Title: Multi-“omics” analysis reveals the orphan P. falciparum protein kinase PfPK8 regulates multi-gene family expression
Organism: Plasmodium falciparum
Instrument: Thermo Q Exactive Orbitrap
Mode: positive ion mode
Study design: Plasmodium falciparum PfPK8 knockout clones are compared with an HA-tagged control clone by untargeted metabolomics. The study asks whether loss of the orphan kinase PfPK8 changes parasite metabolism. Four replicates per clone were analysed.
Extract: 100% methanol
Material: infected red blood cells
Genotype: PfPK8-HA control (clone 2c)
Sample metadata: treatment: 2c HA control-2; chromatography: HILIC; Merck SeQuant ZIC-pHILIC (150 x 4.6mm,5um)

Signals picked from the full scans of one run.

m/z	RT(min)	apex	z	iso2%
224.063	4.15	4.8e5	-	-
722.560	4.17	1.1e6	-	-
87.846	4.17	4.2e5	-	-
267.171	4.17	4.2e5	-	-
671.824	4.18	1.2e6	-	-
279.159	4.18	1.1e6	-	-
453.844	4.18	1.1e6	-	-
341.305	4.20	1.1e6	-	-
124.087	4.20	4.2e5	-	-
189.640	4.20	2.6e5	-	-
662.567	4.21	1.1e6	-	-
400.306	4.21	3.8e5	-	-
678.506	4.23	1.0e6	-	-
802.631	4.26	1.0e6	-	-
641.852	4.26	9.9e5	-	-
788.770	4.26	9.9e5	-	-
640.407	4.26	9.1e5	-	-
816.643	4.26	7.4e5	-	-
339.289	4.26	4.0e5	-	-
190.395	4.26	4.0e5	-	-
215.164	4.26	3.1e5	-	-
622.062	4.27	1.3e6	-	-
636.904	4.27	1.3e6	-	-
663.218	4.27	1.2e6	-	-
620.394	4.27	1.1e6	-	-
298.274	4.27	1.1e6	-	-
276.180	4.27	8.7e5	-	-
675.426	4.27	8.6e5	-	-
213.148	4.27	6.9e5	-	-
686.566	4.27	3.9e5	-	-
119.085	4.27	3.8e5	-	-
735.964	4.29	1.1e6	-	-
690.323	4.29	9.2e5	-	-
122.096	4.29	3.3e5	-	-
653.912	4.30	1.2e6	-	-
217.143	4.30	1.2e6	-	-
234.170	4.30	3.7e5	-	-
644.500	4.32	1.1e6	-	-
669.922	4.32	1.0e6	-	-
619.094	4.34	1.2e6	-	-
652.413	4.34	1.2e6	-	-
644.407	4.34	1.2e6	-	-
637.070	4.34	8.7e5	-	-
725.012	4.34	7.6e5	-	-
746.968	4.35	1.3e6	-	-
667.121	4.35	1.3e6	-	-
671.313	4.35	1.2e6	-	-
627.064	4.35	1.0e6	-	-
737.578	4.35	1.0e6	-	-
708.444	4.35	9.9e5	-	-
777.617	4.35	9.4e5	-	-
651.858	4.35	8.3e5	-	-
758.352	4.35	7.2e5	-	-
434.244	4.35	6.4e5	-	-
614.288	4.35	6.2e5	-	-
797.587	4.35	6.2e5	-	-
371.265	4.35	6.2e5	-	-
757.977	4.37	1.1e6	-	-
705.332	4.37	1.1e6	-	-
709.890	4.37	1.1e6	-	-
714.199	4.37	1.0e6	-	-
86.066	4.37	8.5e5	-	-
749.249	4.37	8.4e5	-	-
686.310	4.37	3.6e5	-	-
685.133	4.38	1.3e6	-	-
663.318	4.38	1.2e6	-	-
640.316	4.38	1.2e6	-	-
623.396	4.38	1.2e6	-	-
701.559	4.38	1.1e6	-	-
628.489	4.38	9.1e5	-	-
455.349	4.38	3.2e5	-	-
675.926	4.40	9.9e5	2	-
705.445	4.40	9.8e5	-	-
983.271	4.40	8.9e5	-	-
780.361	4.40	7.7e5	-	-
671.526	4.40	7.3e5	-	-
984.262	4.40	7.1e5	-	-
680.631	4.41	1.2e6	-	-
744.356	4.41	1.2e6	-	-
754.140	4.41	1.2e6	-	-
658.917	4.41	1.1e6	-	-
631.900	4.41	1.1e6	-	-
729.459	4.41	1.1e6	-	-
710.337	4.41	1.0e6	-	-
632.581	4.41	8.5e5	-	-
686.560	4.41	7.7e5	-	-
681.428	4.41	6.7e5	-	-
614.390	4.43	1.3e6	-	-
648.411	4.43	1.2e6	-	-
627.596	4.43	1.2e6	-	-
685.989	4.43	1.1e6	-	-
702.942	4.43	9.4e5	-	-
624.487	4.43	8.6e5	-	-
128.070	4.43	3.9e5	-	-
715.003	4.44	1.2e6	-	-
689.336	4.44	1.2e6	-	-
710.449	4.44	1.1e6	-	-
652.320	4.44	1.1e6	-	-
669.797	4.44	9.5e5	-	-
614.489	4.44	8.3e5	-	-
201.148	4.44	3.1e5	-	-
654.414	4.46	9.7e5	-	-
659.418	4.46	9.5e5	-	-
672.123	4.46	7.5e5	-	-
631.733	4.47	1.2e6	-	-
617.169	4.47	1.2e6	-	-
702.551	4.47	1.1e6	-	-
702.642	4.47	1.1e6	-	-
705.582	4.47	9.8e5	-	-
698.341	4.47	9.7e5	-	-
789.542	4.47	4.3e5	-	-
802.252	4.47	3.5e5	-	-
429.373	4.47	3.5e5	-	-
245.138	4.47	3.2e5	-	-
203.127	4.49	1.1e6	-	-
618.690	4.49	1.0e6	-	-
86.952	4.49	8.2e5	-	-
262.164	4.49	7.1e5	-	-
695.772	4.50	6.3e5	-	-
689.556	4.50	3.5e5	-	-
671.422	4.52	8.1e5	-	-
787.666	4.52	8.0e5	-	-
652.231	4.52	7.6e5	-	-
614.890	4.52	5.2e5	-	-
710.003	4.54	1.3e6	-	-
228.195	4.54	1.3e6	-	-
720.009	4.54	1.2e6	-	-
664.418	4.54	1.2e6	-	-
622.173	4.54	9.8e5	-	-
769.105	4.54	8.8e5	-	-
693.836	4.54	7.7e5	-	-
314.277	4.54	6.4e5	-	-
122.096	4.54	5.6e5	-	-
620.395	4.55	1.2e6	-	-
623.695	4.55	7.2e5	-	-
754.251	4.55	6.5e5	-	-
836.219	4.55	6.5e5	-	-
705.332	4.57	1.3e6	-	-
632.298	4.57	9.7e5	-	-
684.831	4.57	8.7e5	-	-
649.409	4.57	8.0e5	-	-
749.136	4.57	7.8e5	-	-
1132.298	4.57	6.9e5	-	-
586.540	4.57	6.2e5	-	-
627.496	4.58	1.1e6	-	-
729.793	4.58	9.4e5	-	-
720.346	4.58	9.1e5	-	-
750.591	4.58	6.9e5	-	-
744.692	4.58	6.5e5	-	-
229.143	4.58	3.3e5	-	-
685.031	4.60	1.3e6	-	-
719.785	4.60	1.2e6	-	-
627.899	4.60	1.1e6	-	-
695.326	4.60	1.1e6	3	-
631.899	4.60	9.1e5	-	-
1128.313	4.60	5.8e5	1	-
641.006	4.61	1.3e6	-	-
689.636	4.61	1.3e6	-	-
617.391	4.61	8.1e5	-	-
428.373	4.61	8.1e5	-	-
341.764	4.61	5.7e5	-	-
609.987	4.61	5.7e5	-	-
710.113	4.63	1.3e6	-	-
86.952	4.63	8.9e5	-	-
248.149	4.63	8.5e5	-	-
722.560	4.63	7.8e5	-	-
213.112	4.63	6.1e5	-	-
759.644	4.63	4.1e5	-	-
658.817	4.64	1.2e6	-	-
761.442	4.64	1.0e6	-	-
388.252	4.64	7.4e5	-	-
631.845	4.64	7.2e5	-	-
755.540	4.64	6.6e5	-	-
494.359	4.64	6.6e5	-	-
1204.324	4.64	6.2e5	-	-
480.309	4.66	8.7e5	-	-
206.138	4.66	7.5e5	-	-
86.066	4.66	7.0e5	-	-
656.081	4.66	6.1e5	-	-
231.123	4.66	3.2e5	-	-
544.338	4.66	3.2e5	-	-
645.108	4.67	1.3e6	2	-
1130.305	4.67	8.6e5	-	-
244.190	4.67	8.4e5	-	-
618.992	4.67	7.6e5	-	-
510.392	4.67	7.6e5	-	-
654.515	4.67	5.9e5	-	-
632.399	4.67	3.1e5	-	-
676.427	4.69	1.2e6	-	-
481.348	4.69	7.8e5	-	-
651.636	4.69	5.6e5	-	-
910.243	4.69	5.6e5	-	-
734.795	4.69	5.0e5	-	-
510.355	4.69	4.9e5	-	-
800.617	4.69	4.7e5	-	-
342.309	4.69	2.9e5	-	-
672.024	4.70	8.6e5	-	-
690.550	4.70	7.3e5	-	-
171.101	4.70	6.5e5	-	-
835.228	4.72	6.1e5	-	-
494.324	4.72	4.8e5	-	-
508.376	4.73	1.3e6	-	-
482.325	4.73	9.0e5	-	-
689.639	4.73	7.2e5	-	-
144.982	4.73	7.1e5	-	-
797.587	4.73	6.0e5	-	-
234.133	4.73	6.0e5	-	-
215.128	4.73	5.9e5	-	-
197.117	4.73	5.0e5	-	-
454.294	4.75	1.1e6	-	-
761.210	4.75	6.9e5	-	-
832.584	4.75	6.7e5	-	-
518.323	4.75	6.7e5	-	-
216.159	4.75	2.7e5	-	-
452.313	4.77	1.0e6	-	-
175.096	4.78	1.0e6	-	-
410.240	4.78	9.8e5	-	-
623.094	4.78	9.2e5	-	-
173.117	4.78	3.0e5	-	-
763.483	4.78	3.0e5	-	-
598.417	4.80	1.2e6	-	-
396.224	4.80	9.0e5	-	-
215.175	4.80	8.7e5	-	-
486.316	4.80	8.2e5	-	-
157.086	4.80	8.0e5	-	-
468.343	4.80	7.6e5	-	-
218.138	4.80	7.4e5	-	-
623.394	4.80	7.0e5	-	-
348.256	4.80	6.8e5	-	-
185.081	4.80	6.8e5	-	-
169.086	4.80	6.6e5	-	-
217.107	4.80	6.3e5	-	-
361.139	4.80	6.0e5	-	-
521.343	4.80	3.3e5	-	-
470.261	4.81	1.2e6	-	-
469.340	4.81	1.2e6	-	-
143.070	4.81	1.1e6	-	-
412.304	4.81	1.1e6	-	-
231.170	4.81	9.1e5	-	-
520.240	4.81	8.7e5	-	-
86.952	4.81	8.6e5	-	-
161.081	4.81	7.2e5	-	-
183.101	4.81	4.2e5	-	-
184.066	4.81	3.6e5	-	-
244.154	4.83	1.2e6	-	-
393.223	4.83	1.2e6	-	-
232.154	4.83	1.0e6	-	-
456.245	4.83	9.8e5	-	-
359.217	4.83	9.7e5	-	-
256.639	4.83	8.0e5	-	-
171.065	4.83	7.5e5	-	-
239.138	4.83	6.7e5	-	-
198.076	4.83	3.0e5	-	-
331.254	4.84	7.5e5	-	-
204.123	4.84	3.1e5	-	-
442.266	4.86	7.6e5	-	-
277.229	4.86	3.2e5	-	-
248.149	4.86	2.4e5	-	-
982.270	4.87	1.0e6	-	-
612.174	4.87	9.4e5	-	-
708.546	4.87	8.2e5	-	-
733.614	4.87	5.8e5	-	-
280.264	4.89	9.4e5	-	-
378.348	4.89	8.2e5	-	-
705.525	4.89	8.0e5	-	-
336.326	4.89	7.6e5	-	-
907.262	4.89	5.6e5	-	-
190.107	4.89	3.5e5	-	-
792.559	4.90	9.9e5	-	-
171.113	4.90	9.7e5	-	-
87.287	4.90	7.8e5	-	-
800.615	4.90	7.5e5	-	-
687.574	4.90	6.7e5	-	-
419.213	4.90	3.5e5	-	-
462.850	4.92	1.0e6	-	-
434.244	4.92	7.7e5	-	-
203.139	4.92	6.3e5	-	-
340.348	4.93	3.2e5	-	-
462.349	4.97	1.2e6	-	-
260.168	4.97	8.4e5	-	-
598.540	4.97	7.2e5	-	-
678.507	4.97	6.7e5	-	-
353.266	4.97	6.4e5	-	-
267.268	4.97	6.0e5	-	-
90.066	4.97	5.5e5	-	-
239.149	4.97	3.1e5	-	-
89.954	4.97	2.7e5	-	-
767.541	4.98	1.1e6	-	-
166.050	4.98	7.7e5	-	-
722.560	4.98	7.7e5	-	-
729.526	4.98	6.6e5	-	-
735.641	4.98	3.5e5	-	-
981.276	4.98	3.3e5	-	-
298.310	5.00	3.4e5	-	-
816.704	5.01	1.3e6	-	-
796.582	5.01	1.2e6	-	-
811.670	5.01	1.1e6	-	-
686.571	5.01	1.1e6	-	-
86.066	5.01	1.1e6	-	-
690.506	5.01	1.0e6	-	-
648.629	5.01	9.2e5	-	-
814.624	5.01	9.1e5	-	-
369.351	5.01	8.0e5	-	-
758.714	5.01	7.8e5	-	-
89.842	5.01	7.7e5	-	-
229.154	5.01	6.7e5	-	-
1130.305	5.01	6.7e5	1	-
239.237	5.01	6.3e5	-	-
835.230	5.01	4.0e5	-	-
310.310	5.01	3.2e5	-	-
92.957	5.01	2.5e5	-	-
85.842	5.01	1.9e5	-	-
355.368	5.03	9.0e5	-	-
626.571	5.03	8.5e5	-	-
87.287	5.03	6.3e5	-	-
760.357	5.03	6.1e5	-	-
587.544	5.03	5.6e5	-	-
603.534	5.03	5.3e5	-	-
299.305	5.03	5.1e5	-	-
764.533	5.03	4.8e5	-	-
217.107	5.03	3.0e5	-	-
101.071	5.03	2.8e5	-	-
632.525	5.04	1.0e6	-	-
750.592	5.04	6.9e5	-	-
755.540	5.04	5.5e5	-	-
190.107	5.04	5.0e5	-	-
615.571	5.04	2.9e5	-	-
1203.335	5.04	2.4e5	-	-
146.081	5.06	8.6e5	-	-
577.519	5.06	8.4e5	-	-
685.203	5.06	7.0e5	-	-
429.373	5.06	6.4e5	-	-
257.267	5.06	6.2e5	-	-
537.166	5.06	2.6e5	-	-
171.101	5.06	2.6e5	-	-
658.540	5.07	8.6e5	-	-
797.588	5.07	7.4e5	-	-
815.630	5.07	3.8e5	-	-
381.297	5.07	3.2e5	-	-
584.524	5.09	8.8e5	-	-
795.574	5.09	8.7e5	-	-
86.952	5.09	7.1e5	-	-
832.586	5.09	6.2e5	1	-
759.644	5.09	3.6e5	-	-
661.560	5.10	1.1e6	-	-
777.616	5.10	9.6e5	-	-
342.309	5.10	8.0e5	-	-
980.276	5.10	6.9e5	-	-
357.283	5.10	6.9e5	-	-
760.220	5.10	6.3e5	-	-
124.087	5.10	5.7e5	-	-
269.161	5.10	3.0e5	-	-
349.265	5.12	1.1e6	-	-
752.558	5.12	6.7e5	-	-
268.191	5.12	6.5e5	-	-
250.118	5.12	5.3e5	-	-
111.044	5.12	4.9e5	-	-
735.640	5.12	2.5e5	-	-
100.075	5.14	1.2e6	-	-
348.773	5.14	1.0e6	-	-
585.528	5.14	6.1e5	-	-
177.127	5.14	5.2e5	-	-
739.510	5.15	4.3e5	-	-
688.586	5.17	6.9e5	-	-
1129.316	5.17	5.3e5	-	-
86.066	5.18	7.3e5	-	-
130.050	5.18	6.9e5	-	-
793.560	5.20	5.7e5	-	-
788.693	5.20	3.5e5	-	-
245.149	5.22	8.1e5	-	-
212.121	5.22	4.8e5	-	-
340.259	5.23	1.1e6	-	-
822.601	5.23	6.2e5	-	-
761.441	5.26	1.0e6	-	-
908.252	5.26	6.9e5	-	-
87.287	5.26	5.8e5	-	-
250.118	5.26	5.1e5	-	-
902.816	5.28	3.1e5	-	-
179.106	5.28	3.1e5	-	-
193.600	5.28	2.9e5	-	-
812.677	5.28	2.5e5	-	-
357.283	5.28	2.2e5	-	-
171.102	5.28	1.8e5	-	-
1128.314	5.30	5.2e5	-	-
627.576	5.30	3.6e5	-	-
587.544	5.31	5.2e5	-	-
522.355	5.31	3.4e5	-	-
735.505	5.31	2.9e5	-	-
901.805	5.31	2.8e5	-	-
624.556	5.33	5.3e5	-	-
195.122	5.34	9.0e5	-	-
86.066	5.34	7.3e5	-	-
89.842	5.34	6.1e5	-	-
1206.321	5.34	2.6e5	-	-
636.606	5.34	2.6e5	-	-
339.290	5.37	1.1e6	-	-
909.254	5.37	5.4e5	-	-
397.271	5.37	3.2e5	-	-
161.096	5.37	2.0e5	-	-
87.176	5.39	9.4e5	-	-
